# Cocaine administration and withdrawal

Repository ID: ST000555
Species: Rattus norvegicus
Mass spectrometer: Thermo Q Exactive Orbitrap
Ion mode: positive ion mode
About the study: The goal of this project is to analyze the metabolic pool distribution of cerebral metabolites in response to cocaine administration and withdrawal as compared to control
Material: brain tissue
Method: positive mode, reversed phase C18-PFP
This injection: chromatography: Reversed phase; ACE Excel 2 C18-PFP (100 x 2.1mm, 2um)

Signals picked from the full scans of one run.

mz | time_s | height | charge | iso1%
908.4 | 180 | 3.1e4 | - | -
822.6 | 180 | 3.0e4 | - | -
580.5 | 180 | 3.0e4 | - | -
590.7 | 180 | 1.2e5 | - | -
808.4 | 180 | 5.9e4 | - | -
692.7 | 180 | 4.7e4 | - | -
587.3 | 180 | 4.4e4 | - | -
605.9 | 180 | 4.0e4 | - | -
912.1 | 180 | 3.5e4 | - | -
789.3 | 180 | 3.4e4 | - | -
941.6 | 180 | 3.1e4 | 1 | 91
837.1 | 180 | 2.9e4 | - | -
628.4 | 181 | 1.2e5 | - | -
346.2 | 181 | 6.5e4 | - | -
684.9 | 181 | 5.8e4 | - | -
807.8 | 181 | 5.5e4 | - | -
760.3 | 181 | 5.2e4 | - | -
898.0 | 181 | 5.1e4 | - | -
576.6 | 181 | 5.1e4 | - | -
347.2 | 181 | 5.0e4 | - | -
574.9 | 181 | 4.7e4 | - | -
681.3 | 181 | 4.4e4 | - | -
634.1 | 181 | 3.3e4 | - | -
686.4 | 181 | 3.2e4 | - | -
225.2 | 181 | 3.1e4 | - | -
877.6 | 181 | 3.1e4 | - | -
793.0 | 181 | 1.1e5 | - | -
614.3 | 181 | 8.4e4 | - | -
674.1 | 181 | 6.9e4 | - | -
907.2 | 181 | 6.1e4 | - | -
778.5 | 181 | 5.9e4 | - | -
821.3 | 181 | 5.4e4 | - | -
994.2 | 181 | 4.9e4 | - | -
782.6 | 181 | 4.8e4 | - | -
631.0 | 181 | 3.9e4 | - | -
503.3 | 181 | 3.7e4 | - | -
462.2 | 181 | 3.6e4 | - | -
923.3 | 181 | 3.4e4 | - | -
815.6 | 181 | 3.2e4 | - | -
865.1 | 181 | 3.2e4 | - | -
986.2 | 181 | 3.2e4 | - | -
706.2 | 181 | 3.0e4 | - | -
727.2 | 181 | 2.9e4 | - | -
918.9 | 181 | 2.9e4 | - | -
770.0 | 181 | 9.9e4 | - | -
211.2 | 181 | 6.8e4 | - | -
756.6 | 181 | 6.3e4 | - | -
806.3 | 181 | 5.6e4 | - | -
358.3 | 181 | 4.6e4 | - | -
632.2 | 181 | 4.0e4 | - | -
553.9 | 181 | 3.9e4 | - | -
704.6 | 181 | 3.5e4 | - | -
715.7 | 181 | 3.3e4 | - | -
837.7 | 181 | 3.2e4 | - | -
781.7 | 181 | 3.2e4 | - | -
935.1 | 181 | 3.1e4 | - | -
766.8 | 182 | 1.1e5 | - | -
666.3 | 182 | 9.2e4 | 1 | 44
897.3 | 182 | 8.7e4 | - | -
765.2 | 182 | 7.6e4 | - | -
790.1 | 182 | 4.4e4 | - | -
718.3 | 182 | 4.3e4 | - | -
739.5 | 182 | 4.2e4 | - | -
785.6 | 182 | 4.1e4 | - | -
776.0 | 182 | 4.1e4 | - | -
322.1 | 182 | 3.8e4 | - | -
847.5 | 182 | 3.5e4 | - | -
629.6 | 182 | 3.5e4 | - | -
856.6 | 182 | 3.4e4 | - | -
898.7 | 182 | 3.4e4 | - | -
778.0 | 182 | 1.2e5 | - | -
603.1 | 182 | 7.9e4 | - | -
972.5 | 182 | 7.9e4 | - | -
808.8 | 182 | 6.0e4 | - | -
707.8 | 182 | 5.9e4 | - | -
938.8 | 182 | 5.7e4 | - | -
779.8 | 182 | 5.7e4 | - | -
550.4 | 182 | 4.9e4 | - | -
806.9 | 182 | 4.3e4 | - | -
94.8 | 182 | 4.3e4 | - | -
965.4 | 182 | 4.0e4 | - | -
740.0 | 182 | 3.5e4 | - | -
950.4 | 182 | 3.1e4 | - | -
792.0 | 182 | 3.1e4 | - | -
825.2 | 182 | 3.1e4 | - | -
954.8 | 182 | 3.1e4 | - | -
722.8 | 182 | 2.8e4 | - | -
731.3 | 183 | 7.2e4 | - | -
769.1 | 183 | 7.2e4 | - | -
780.8 | 183 | 6.2e4 | - | -
612.5 | 183 | 5.6e4 | - | -
839.3 | 183 | 4.1e4 | - | -
807.4 | 183 | 4.0e4 | - | -
999.2 | 183 | 3.9e4 | - | -
332.2 | 183 | 3.6e4 | - | -
964.5 | 183 | 3.4e4 | - | -
707.2 | 183 | 3.4e4 | - | -
770.4 | 183 | 1.2e5 | - | -
591.7 | 183 | 9.7e4 | - | -
776.8 | 183 | 5.9e4 | - | -
724.5 | 183 | 5.7e4 | - | -
788.7 | 183 | 5.5e4 | - | -
704.0 | 183 | 5.0e4 | - | -
796.8 | 183 | 4.8e4 | - | -
555.3 | 183 | 4.0e4 | - | -
618.4 | 183 | 3.4e4 | - | -
193.6 | 183 | 3.1e4 | - | -
981.1 | 183 | 1.2e5 | 1 | 42
762.6 | 183 | 1.0e5 | - | -
742.1 | 183 | 9.0e4 | - | -
504.4 | 183 | 6.5e4 | 1 | 28
578.6 | 183 | 4.3e4 | - | -
115.2 | 183 | 3.6e4 | - | -
653.3 | 183 | 2.9e4 | - | -
719.6 | 184 | 8.8e4 | - | -
585.5 | 184 | 6.2e4 | - | -
578.4 | 184 | 3.9e4 | - | -
654.4 | 184 | 3.6e4 | - | -
481.5 | 184 | 3.5e4 | - | -
459.2 | 184 | 3.3e4 | - | -
665.4 | 184 | 3.2e4 | - | -
956.2 | 184 | 3.0e4 | - | -
579.4 | 184 | 2.9e4 | - | -
731.0 | 184 | 9.4e4 | - | -
772.0 | 184 | 7.1e4 | - | -
818.3 | 184 | 6.4e4 | - | -
620.7 | 184 | 5.1e4 | - | -
931.4 | 184 | 4.9e4 | - | -
828.2 | 184 | 4.7e4 | - | -
815.1 | 185 | 6.8e4 | - | -
802.9 | 185 | 5.8e4 | - | -
853.8 | 185 | 5.7e4 | - | -
621.6 | 185 | 5.2e4 | - | -
619.6 | 185 | 5.1e4 | - | -
172.1 | 185 | 4.6e4 | - | -
610.9 | 185 | 4.4e4 | - | -
639.1 | 185 | 4.3e4 | - | -
507.8 | 185 | 4.1e4 | - | -
818.8 | 185 | 3.7e4 | - | -
852.5 | 185 | 3.1e4 | - | -
749.9 | 185 | 8.3e4 | - | -
777.3 | 185 | 6.9e4 | - | -
378.2 | 185 | 6.3e4 | 1 | 30
662.0 | 185 | 4.9e4 | - | -
658.4 | 185 | 4.7e4 | - | -
878.3 | 185 | 4.4e4 | - | -
881.8 | 185 | 4.3e4 | - | -
614.2 | 185 | 4.3e4 | - | -
877.6 | 185 | 4.2e4 | - | -
655.9 | 185 | 3.7e4 | - | -
863.7 | 185 | 3.2e4 | - | -
827.7 | 186 | 7.9e4 | - | -
701.8 | 186 | 6.6e4 | - | -
816.7 | 186 | 6.5e4 | - | -
766.0 | 186 | 6.4e4 | - | -
826.8 | 186 | 5.0e4 | - | -
738.3 | 186 | 4.7e4 | - | -
799.5 | 186 | 4.5e4 | - | -
922.4 | 186 | 4.1e4 | - | -
659.2 | 186 | 3.9e4 | - | -
711.3 | 186 | 3.7e4 | - | -
840.5 | 186 | 3.4e4 | - | -
783.4 | 186 | 3.2e4 | - | -
654.9 | 186 | 3.1e4 | - | -
553.9 | 186 | 3.1e4 | - | -
821.8 | 186 | 2.9e4 | - | -
608.8 | 186 | 8.5e4 | - | -
156.1 | 186 | 7.6e4 | - | -
702.3 | 186 | 6.6e4 | - | -
764.9 | 186 | 5.3e4 | - | -
812.7 | 186 | 5.1e4 | - | -
659.7 | 186 | 4.6e4 | - | -
857.2 | 186 | 4.5e4 | 1 | 80
881.5 | 186 | 4.4e4 | - | -
933.8 | 186 | 4.2e4 | - | -
921.2 | 186 | 4.0e4 | - | -
622.3 | 186 | 3.6e4 | - | -
948.4 | 186 | 3.4e4 | - | -
880.5 | 186 | 3.1e4 | - | -
884.6 | 186 | 2.8e4 | - | -
828.7 | 186 | 1.3e5 | 1 | 61
683.9 | 186 | 1.1e5 | - | -
763.1 | 186 | 1.1e5 | 1 | 54
785.9 | 186 | 9.6e4 | - | -
171.0 | 186 | 9.2e4 | - | -
138.2 | 186 | 8.7e4 | - | -
976.1 | 186 | 8.2e4 | 1 | 60
629.2 | 186 | 8.0e4 | - | -
649.0 | 186 | 7.9e4 | - | -
692.4 | 186 | 7.1e4 | - | -
784.5 | 186 | 6.2e4 | - | -
737.3 | 186 | 6.0e4 | - | -
660.1 | 186 | 5.9e4 | - | -
649.6 | 186 | 5.8e4 | - | -
660.8 | 186 | 5.6e4 | - | -
792.2 | 186 | 5.5e4 | - | -
348.1 | 186 | 5.5e4 | - | -
658.7 | 186 | 5.2e4 | - | -
860.3 | 186 | 5.1e4 | - | -
747.9 | 186 | 5.0e4 | - | -
992.9 | 186 | 5.0e4 | - | -
745.5 | 186 | 4.7e4 | - | -
615.2 | 186 | 4.7e4 | - | -
638.6 | 186 | 4.3e4 | - | -
645.7 | 186 | 4.2e4 | - | -
953.8 | 186 | 4.2e4 | - | -
686.0 | 186 | 4.0e4 | - | -
675.8 | 186 | 3.9e4 | - | -
696.7 | 186 | 3.8e4 | - | -
865.8 | 186 | 3.8e4 | - | -
635.2 | 186 | 3.7e4 | - | -
708.5 | 186 | 3.6e4 | - | -
681.2 | 186 | 3.5e4 | 1 | 42
879.6 | 186 | 3.5e4 | - | -
859.2 | 186 | 3.4e4 | - | -
861.8 | 186 | 3.3e4 | - | -
671.1 | 186 | 3.2e4 | - | -
655.4 | 186 | 3.2e4 | - | -
850.9 | 186 | 3.2e4 | - | -
626.9 | 186 | 3.1e4 | - | -
454.9 | 187 | 1.2e5 | 1 | 21
854.7 | 187 | 1.1e5 | - | -
823.6 | 187 | 9.5e4 | - | -
663.2 | 187 | 9.1e4 | 1 | 33
752.9 | 187 | 9.0e4 | - | -
798.5 | 187 | 7.0e4 | - | -
806.0 | 187 | 6.3e4 | - | -
650.4 | 187 | 5.8e4 | - | -
849.6 | 187 | 5.3e4 | - | -
820.9 | 187 | 4.2e4 | - | -
450.7 | 187 | 4.1e4 | - | -
781.5 | 187 | 4.0e4 | - | -
851.8 | 187 | 3.6e4 | - | -
739.5 | 187 | 3.3e4 | - | -
742.3 | 187 | 3.0e4 | - | -
908.5 | 187 | 9.7e4 | - | -
695.3 | 187 | 9.5e4 | - | -
822.5 | 187 | 9.3e4 | - | -
449.0 | 187 | 9.1e4 | - | -
772.7 | 187 | 8.9e4 | 1 | 65
868.3 | 187 | 8.0e4 | 1 | 62
906.4 | 187 | 7.7e4 | 1 | 73
617.8 | 187 | 6.1e4 | - | -
835.9 | 187 | 5.8e4 | - | -
795.9 | 187 | 5.4e4 | - | -
731.3 | 187 | 5.3e4 | - | -
943.8 | 187 | 4.5e4 | - | -
670.3 | 187 | 4.3e4 | - | -
927.1 | 187 | 3.7e4 | - | -
832.3 | 187 | 3.6e4 | - | -
613.6 | 187 | 3.5e4 | - | -
905.2 | 187 | 3.4e4 | - | -
304.2 | 187 | 3.4e4 | - | -
919.1 | 187 | 3.1e4 | - | -
647.9 | 187 | 3.0e4 | - | -
346.2 | 187 | 3.0e4 | - | -
922.9 | 187 | 2.9e4 | - | -
940.1 | 187 | 2.9e4 | - | -
773.2 | 187 | 5.8e4 | - | -
806.9 | 187 | 5.5e4 | - | -
740.5 | 187 | 5.3e4 | - | -
779.6 | 187 | 4.5e4 | - | -
502.8 | 187 | 4.5e4 | - | -
293.2 | 187 | 4.4e4 | - | -
506.3 | 187 | 4.3e4 | - | -
994.9 | 187 | 3.4e4 | - | -
917.4 | 187 | 3.3e4 | - | -
864.5 | 187 | 3.3e4 | - | -
993.6 | 187 | 3.3e4 | - | -
694.6 | 188 | 8.7e4 | - | -
502.3 | 188 | 7.6e4 | - | -
897.3 | 188 | 4.4e4 | - | -
746.5 | 188 | 4.1e4 | 1 | 76
925.5 | 188 | 4.1e4 | 1 | 93
900.5 | 188 | 3.9e4 | - | -
907.8 | 188 | 3.7e4 | - | -
963.3 | 188 | 3.3e4 | - | -
619.1 | 188 | 3.3e4 | - | -
765.3 | 188 | 5.0e4 | - | -
734.8 | 188 | 4.4e4 | - | -
748.2 | 188 | 3.9e4 | 1 | 77
728.3 | 188 | 3.6e4 | - | -
776.7 | 188 | 3.6e4 | - | -
775.9 | 188 | 3.1e4 | - | -
850.5 | 188 | 3.0e4 | - | -
696.1 | 188 | 2.9e4 | - | -
906.0 | 189 | 4.7e4 | - | -
717.7 | 189 | 4.6e4 | - | -
729.1 | 189 | 4.3e4 | - | -
561.6 | 189 | 3.8e4 | - | -
896.7 | 189 | 3.7e4 | - | -
307.4 | 189 | 3.6e4 | - | -
645.0 | 189 | 3.6e4 | - | -
936.8 | 189 | 3.0e4 | 1 | 54
642.7 | 189 | 2.8e4 | - | -
769.1 | 189 | 1.0e5 | - | -
540.2 | 189 | 3.9e4 | - | -
228.1 | 189 | 3.9e4 | - | -
634.0 | 189 | 3.4e4 | - | -
742.6 | 189 | 3.4e4 | - | -
853.6 | 189 | 3.3e4 | - | -
970.1 | 189 | 2.9e4 | - | -
145.2 | 190 | 1.2e5 | - | -
736.4 | 190 | 7.3e4 | - | -
826.4 | 190 | 5.3e4 | - | -
594.4 | 190 | 5.0e4 | 1 | 40
176.1 | 190 | 3.1e4 | - | -
982.0 | 190 | 2.9e4 | - | -
769.8 | 190 | 8.9e4 | - | -
839.8 | 190 | 6.7e4 | - | -
661.6 | 190 | 3.7e4 | - | -
680.3 | 190 | 3.5e4 | - | -
359.2 | 190 | 3.4e4 | - | -
777.3 | 190 | 3.4e4 | - | -
737.0 | 190 | 3.0e4 | - | -
583.3 | 190 | 1.1e5 | 1 | 34
815.5 | 190 | 8.0e4 | 1 | 39
961.0 | 190 | 6.5e4 | - | -
503.3 | 190 | 4.1e4 | - | -
525.5 | 190 | 3.6e4 | - | -
846.4 | 190 | 3.3e4 | - | -
825.9 | 190 | 2.9e4 | - | -
915.2 | 191 | 6.1e4 | - | -
754.9 | 191 | 4.5e4 | - | -
724.5 | 191 | 3.7e4 | - | -
725.8 | 191 | 3.6e4 | - | -
637.2 | 191 | 3.3e4 | - | -
791.7 | 191 | 1.3e5 | 1 | 59
785.4 | 191 | 1.2e5 | 1 | 42
907.5 | 191 | 5.5e4 | - | -
174.1 | 191 | 5.5e4 | - | -
732.3 | 191 | 5.4e4 | - | -
697.6 | 191 | 3.8e4 | - | -
914.8 | 191 | 3.7e4 | 1 | 90
698.7 | 191 | 3.6e4 | - | -
361.2 | 191 | 3.1e4 | - | -
232.1 | 191 | 3.0e4 | - | -
874.3 | 191 | 2.9e4 | - | -
718.6 | 192 | 1.2e5 | - | -
705.5 | 192 | 5.5e4 | - | -
582.4 | 192 | 4.8e4 | - | -
587.9 | 192 | 3.9e4 | - | -
755.6 | 192 | 3.9e4 | - | -
712.5 | 192 | 3.7e4 | - | -
362.2 | 192 | 3.6e4 | - | -
313.2 | 192 | 3.1e4 | - | -
606.1 | 192 | 2.9e4 | - | -
698.1 | 192 | 6.3e4 | - | -
903.7 | 192 | 3.2e4 | - | -
715.4 | 192 | 3.2e4 | - | -
954.3 | 192 | 3.0e4 | - | -
654.4 | 192 | 2.9e4 | - | -
809.4 | 193 | 8.1e4 | - | -
940.9 | 193 | 7.9e4 | - | -
704.4 | 193 | 6.4e4 | - | -
678.3 | 193 | 5.5e4 | - | -
911.8 | 193 | 5.4e4 | - | -
496.3 | 193 | 5.2e4 | 1 | 45
904.1 | 193 | 5.0e4 | - | -
728.0 | 193 | 3.8e4 | - | -
788.3 | 193 | 3.6e4 | - | -
939.3 | 193 | 3.1e4 | - | -
576.1 | 193 | 2.9e4 | - | -
780.9 | 193 | 2.9e4 | - | -
495.2 | 193 | 5.5e4 | - | -
808.6 | 193 | 4.7e4 | - | -
727.2 | 193 | 4.1e4 | - | -
904.6 | 193 | 4.0e4 | - | -
672.4 | 193 | 3.9e4 | - | -
731.8 | 193 | 3.9e4 | - | -
773.1 | 193 | 3.4e4 | - | -
840.1 | 193 | 3.3e4 | 1 | 86
749.6 | 193 | 3.3e4 | 1 | 58
917.2 | 193 | 3.1e4 | - | -
892.7 | 193 | 1.2e5 | 1 | 28
729.7 | 193 | 7.0e4 | - | -
315.2 | 193 | 6.8e4 | - | -
759.3 | 193 | 4.1e4 | - | -
725.0 | 193 | 4.1e4 | - | -
162.0 | 193 | 3.7e4 | - | -
912.1 | 193 | 3.4e4 | - | -
906.6 | 193 | 3.2e4 | - | -
714.5 | 193 | 3.0e4 | - | -
664.0 | 193 | 2.9e4 | - | -
746.3 | 194 | 6.1e4 | - | -
876.2 | 194 | 4.2e4 | - | -
669.0 | 194 | 4.0e4 | - | -
223.1 | 194 | 3.6e4 | - | -
689.4 | 194 | 3.5e4 | - | -
206.1 | 194 | 3.5e4 | - | -
607.6 | 194 | 3.4e4 | - | -
758.9 | 194 | 3.3e4 | - | -
316.3 | 194 | 3.0e4 | - | -
743.4 | 194 | 5.1e4 | - | -
792.9 | 194 | 4.6e4 | - | -
748.0 | 194 | 4.4e4 | - | -
643.8 | 194 | 4.2e4 | - | -
750.4 | 194 | 3.4e4 | - | -
550.4 | 194 | 3.1e4 | 1 | 57
607.1 | 194 | 3.1e4 | - | -
